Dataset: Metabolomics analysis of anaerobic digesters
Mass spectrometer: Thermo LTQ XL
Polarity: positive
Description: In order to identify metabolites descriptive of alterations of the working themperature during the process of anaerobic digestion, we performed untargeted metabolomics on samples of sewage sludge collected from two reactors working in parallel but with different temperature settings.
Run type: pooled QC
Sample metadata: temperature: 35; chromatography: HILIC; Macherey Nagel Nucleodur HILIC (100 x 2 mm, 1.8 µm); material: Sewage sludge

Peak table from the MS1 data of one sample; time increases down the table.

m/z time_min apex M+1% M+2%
64.015 10.44 2.8e5 - -
263.178 10.44 4.5e4 - -
281.189 10.44 4.3e4 - -
246.206 10.44 2.8e4 - -
330.151 10.44 2.7e4 - -
170.128 10.44 2.5e4 - -
364.091 10.44 2.5e4 - -
382.041 10.44 2.1e4 - -
226.122 10.44 1.8e4 - -
553.208 10.44 1.8e4 - -
378.980 10.44 1.7e4 - -
158.012 10.44 1.3e4 - -
194.117 10.44 1.2e4 - -
138.938 10.44 1.1e4 - -
183.047 10.44 9.9e3 - -
176.139 10.45 1.5e5 - -
181.028 10.45 5.4e4 - -
136.940 10.45 4.2e4 - -
150.094 10.45 1.2e4 - -
130.059 10.45 7.4e3 - -
140.001 10.47 7.0e4 - -
204.141 10.47 1.9e4 - -
196.952 10.47 1.3e4 - -
268.083 10.47 1.3e4 - -
246.145 10.47 1.2e4 - -
120.966 10.48 3.2e5 - -
363.005 10.48 6.3e4 - -
158.996 10.48 3.0e4 - -
463.301 10.48 2.0e4 - -
104.107 10.48 9.9e3 - -
180.978 10.50 8.6e4 - -
419.277 10.50 3.5e4 - -
240.999 10.50 3.5e4 - -
222.005 10.50 2.7e4 - -
81.987 10.50 2.3e4 - -
268.085 10.50 8.8e3 - -
593.201 10.51 2.0e5 17 15
609.176 10.51 4.4e4 - -
326.068 10.51 3.9e4 - -
384.988 10.51 1.7e4 - -
